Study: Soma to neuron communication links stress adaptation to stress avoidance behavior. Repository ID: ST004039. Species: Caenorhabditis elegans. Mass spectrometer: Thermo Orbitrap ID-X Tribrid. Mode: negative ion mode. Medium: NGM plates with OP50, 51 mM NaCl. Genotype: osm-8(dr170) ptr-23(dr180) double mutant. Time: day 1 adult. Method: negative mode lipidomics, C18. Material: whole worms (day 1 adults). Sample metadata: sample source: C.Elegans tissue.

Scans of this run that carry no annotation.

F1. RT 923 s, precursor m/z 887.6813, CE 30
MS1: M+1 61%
mz, abundance
115.0402, 999
215.6210, 486
217.8197, 578
655.5847, 748

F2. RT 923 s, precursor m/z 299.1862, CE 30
mz, abundance
59.0138, 999
87.0082, 571
172.8345, 318
246.1160, 332
281.2117, 383
299.1888, 836

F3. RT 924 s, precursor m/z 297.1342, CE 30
mz, abundance
297.1350, 46
297.2035, 54
297.2442, 999
297.2811, 218

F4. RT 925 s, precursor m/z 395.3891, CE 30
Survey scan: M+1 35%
mz, abundance
395.3897, 999

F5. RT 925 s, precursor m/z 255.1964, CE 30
mz, abundance
249.2256, 48
255.1970, 999

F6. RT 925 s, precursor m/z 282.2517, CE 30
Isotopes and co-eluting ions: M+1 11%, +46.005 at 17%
mz, abundance
61.0724, 72
94.9901, 62
99.0455, 81
183.2098, 81
282.2520, 999

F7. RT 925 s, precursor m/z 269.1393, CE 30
mz, abundance
59.0137, 999
74.0597, 936
229.9579, 891

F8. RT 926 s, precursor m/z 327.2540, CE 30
mz, abundance
59.0139, 531
97.0659, 231
201.1162, 212
309.2465, 396
327.2566, 999

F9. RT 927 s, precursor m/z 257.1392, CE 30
mz, abundance
57.0346, 327
59.0137, 368
87.0087, 624
153.0925, 419
155.0715, 285
162.8163, 260
197.0837, 354
257.1411, 999

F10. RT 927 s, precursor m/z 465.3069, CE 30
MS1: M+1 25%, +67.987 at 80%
mz, abundance
59.0138, 999
61.9886, 318
382.3078, 184
405.2888, 339

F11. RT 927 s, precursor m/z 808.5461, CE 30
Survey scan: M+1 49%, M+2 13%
mz, abundance
279.2328, 999
280.2368, 41
464.3146, 99
726.5436, 205

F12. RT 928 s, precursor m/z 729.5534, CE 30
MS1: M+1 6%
mz, abundance
267.2330, 290
279.2328, 663
279.2688, 47
280.2365, 999
281.2400, 729
282.2428, 281
283.2646, 73
295.2648, 41
465.3190, 76
466.3221, 84
467.3225, 64
729.5550, 257

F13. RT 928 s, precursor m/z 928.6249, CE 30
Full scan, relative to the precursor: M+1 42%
mz, abundance
130.5860, 166
141.0169, 999
464.1423, 192

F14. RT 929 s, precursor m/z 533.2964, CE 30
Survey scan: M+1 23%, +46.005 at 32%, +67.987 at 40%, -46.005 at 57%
mz, abundance
57.0346, 732
59.0139, 999
88.8811, 430
291.8619, 457
450.9907, 478

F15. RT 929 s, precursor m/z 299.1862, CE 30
mz, abundance
59.0140, 644
87.0085, 657
123.8301, 410
299.1892, 999

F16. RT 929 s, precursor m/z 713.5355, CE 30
mz, abundance
82.1732, 244
96.1756, 235
103.3662, 256
142.5909, 238
241.2186, 644
281.2502, 999
346.5818, 289
422.4941, 281

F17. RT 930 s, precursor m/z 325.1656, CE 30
mz, abundance
57.9489, 412
84.9910, 388
228.0448, 423
281.2119, 999

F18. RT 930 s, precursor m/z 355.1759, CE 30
mz, abundance
59.0138, 999
61.1781, 442
92.5741, 537
143.5704, 474
169.3257, 530
170.6900, 490
226.0039, 556

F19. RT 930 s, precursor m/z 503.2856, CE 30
mz, abundance
59.0139, 999
87.0091, 609
305.9270, 408
503.2801, 435

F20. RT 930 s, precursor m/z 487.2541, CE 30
mz, abundance
59.0139, 999
114.1048, 328
128.0892, 282
143.9811, 338

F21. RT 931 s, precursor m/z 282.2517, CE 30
mz, abundance
63.4929, 58
65.0158, 63
282.2521, 999

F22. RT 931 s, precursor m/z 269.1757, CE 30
mz, abundance
100.9250, 305
269.1759, 999

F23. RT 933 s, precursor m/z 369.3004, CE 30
mz, abundance
59.0137, 504
74.0769, 251
99.0088, 279
369.2968, 999

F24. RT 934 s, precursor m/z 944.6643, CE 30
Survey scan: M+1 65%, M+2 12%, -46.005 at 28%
mz, abundance
141.0174, 999
180.1504, 247
208.8684, 251
309.7966, 209
410.3633, 773
640.5880, 271
802.6495, 971
810.5222, 252
824.6315, 684

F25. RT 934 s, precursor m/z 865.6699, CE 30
mz, abundance
169.0079, 432
307.2637, 999
329.3869, 475
732.2950, 548
805.6458, 477
834.3563, 488

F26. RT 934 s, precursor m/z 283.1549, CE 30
mz, abundance
99.0451, 999

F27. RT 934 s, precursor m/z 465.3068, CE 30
mz, abundance
59.0138, 999
61.9885, 312
80.9126, 158
163.8009, 146
173.0378, 186
405.2874, 400
440.2793, 183

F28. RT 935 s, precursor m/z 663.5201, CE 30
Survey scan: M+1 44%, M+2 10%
mz, abundance
79.4118, 838
90.0740, 791
90.6190, 999
99.9810, 690
104.4148, 712
115.6507, 772
143.3172, 804

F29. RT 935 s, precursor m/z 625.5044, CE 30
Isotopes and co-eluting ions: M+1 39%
mz, abundance
300.5137, 898
611.8209, 999

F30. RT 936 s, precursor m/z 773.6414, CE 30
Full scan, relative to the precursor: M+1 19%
mz, abundance
86.7551, 763
91.2742, 778
127.6375, 851
195.7079, 907
243.5704, 847
474.9464, 836
615.2871, 999

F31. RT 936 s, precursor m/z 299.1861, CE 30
mz, abundance
55.0620, 303
59.0139, 999
65.9616, 350
87.0090, 660
181.9067, 312
217.0039, 764
239.1606, 359
299.1892, 803

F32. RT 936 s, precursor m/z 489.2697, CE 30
mz, abundance
54.9930, 383
57.0345, 419
59.0138, 999
87.0090, 463
95.0512, 410
148.9108, 398
178.2061, 347
243.8909, 467
245.1318, 436
391.2297, 377
395.7265, 346
489.2754, 689

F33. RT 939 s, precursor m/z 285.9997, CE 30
mz, abundance
59.0138, 999
97.9927, 259
171.9622, 305
175.9542, 280
223.9385, 215
283.2898, 251

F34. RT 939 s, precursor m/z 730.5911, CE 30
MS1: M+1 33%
mz, abundance
267.2331, 999
268.2375, 369
269.2455, 235
280.2349, 175
281.2483, 525
282.2541, 211
283.2637, 205
295.2650, 131

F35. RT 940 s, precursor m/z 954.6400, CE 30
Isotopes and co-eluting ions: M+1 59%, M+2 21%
mz, abundance
141.0165, 999
232.6480, 95
278.4320, 144
284.0658, 89

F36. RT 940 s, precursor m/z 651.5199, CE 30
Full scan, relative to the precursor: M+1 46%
mz, abundance
104.6148, 999
127.6071, 807
188.3904, 778
207.5092, 769
592.9490, 807

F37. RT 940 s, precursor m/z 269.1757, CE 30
mz, abundance
72.9930, 511
269.1783, 999

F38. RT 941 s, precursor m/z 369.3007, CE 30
mz, abundance
59.0139, 657
83.0076, 286
90.9234, 287
315.7259, 233
358.3354, 243
369.2958, 999

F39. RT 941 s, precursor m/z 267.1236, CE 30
mz, abundance
231.9251, 999

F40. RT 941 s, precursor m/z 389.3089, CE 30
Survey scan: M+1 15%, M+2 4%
mz, abundance
59.0138, 999
87.0085, 70
329.1626, 46

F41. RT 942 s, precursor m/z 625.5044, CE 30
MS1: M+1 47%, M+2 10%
mz, abundance
95.8697, 921
110.7110, 999
186.3120, 954
220.7823, 913

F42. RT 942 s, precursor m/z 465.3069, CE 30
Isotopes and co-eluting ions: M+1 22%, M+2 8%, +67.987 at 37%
mz, abundance
59.0138, 999
61.9884, 201
283.8515, 169

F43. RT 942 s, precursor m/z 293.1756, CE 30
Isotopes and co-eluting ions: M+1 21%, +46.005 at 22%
mz, abundance
193.1597, 999
293.1744, 570

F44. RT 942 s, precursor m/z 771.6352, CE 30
mz, abundance
121.0145, 78
168.0440, 139
267.2336, 245
269.2508, 173
281.2488, 518
282.2525, 246
283.2614, 239
295.2649, 999
297.2799, 338
309.2811, 175
310.2856, 146
311.2873, 159

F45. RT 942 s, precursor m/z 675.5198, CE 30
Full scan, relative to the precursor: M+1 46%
mz, abundance
72.6463, 955
140.0795, 938
240.5921, 999

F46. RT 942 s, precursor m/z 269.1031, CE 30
mz, abundance
57.0349, 889
225.1862, 679
269.1042, 999

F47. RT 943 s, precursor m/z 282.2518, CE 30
mz, abundance
52.0342, 65
67.9518, 80
78.9508, 69
83.0504, 98
282.2515, 999

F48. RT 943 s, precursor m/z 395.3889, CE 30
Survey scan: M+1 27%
mz, abundance
395.3895, 999

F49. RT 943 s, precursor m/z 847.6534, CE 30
mz, abundance
168.0431, 409
267.2336, 233
268.2363, 121
269.2499, 89
270.2524, 90
281.2486, 70
283.2640, 86
284.2672, 48
295.2648, 220
296.2689, 125
297.2810, 278
298.2837, 203
421.0980, 52
773.6118, 999
774.6187, 141

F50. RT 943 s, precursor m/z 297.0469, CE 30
mz, abundance
101.9404, 426
116.0263, 395
158.2076, 386
288.3072, 465
297.0485, 999

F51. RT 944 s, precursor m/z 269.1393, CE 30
mz, abundance
225.2223, 999

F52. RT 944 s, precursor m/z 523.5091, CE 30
mz, abundance
57.9846, 431
283.3158, 504
428.6679, 449
523.5123, 999

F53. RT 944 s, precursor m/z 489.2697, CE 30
mz, abundance
59.0139, 999
107.1020, 531
112.9855, 556
137.9580, 577
165.8801, 535
386.2165, 507
489.2737, 879

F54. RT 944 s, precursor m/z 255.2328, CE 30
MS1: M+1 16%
mz, abundance
87.0087, 7
255.2326, 999

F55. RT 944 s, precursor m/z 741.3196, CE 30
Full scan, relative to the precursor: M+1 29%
mz, abundance
277.2172, 861
278.2208, 227
279.2353, 206
281.2488, 999
281.2854, 82
282.2532, 257
295.2650, 125
480.3458, 115

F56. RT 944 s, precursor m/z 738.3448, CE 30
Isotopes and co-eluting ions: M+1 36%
mz, abundance
224.0292, 999
290.7097, 780
567.1311, 915
645.0043, 845

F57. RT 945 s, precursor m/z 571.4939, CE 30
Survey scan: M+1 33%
mz, abundance
125.5531, 808
145.7646, 999
222.3887, 878
323.8941, 898
400.0129, 962

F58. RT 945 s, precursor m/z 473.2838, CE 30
mz, abundance
59.0139, 230
83.0784, 66
130.8245, 69
153.9193, 71
427.9825, 75
433.8590, 72
473.2814, 999

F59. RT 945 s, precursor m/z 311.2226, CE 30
mz, abundance
223.2064, 857
311.2224, 999

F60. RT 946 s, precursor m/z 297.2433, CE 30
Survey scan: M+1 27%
mz, abundance
87.0086, 43
297.2434, 999
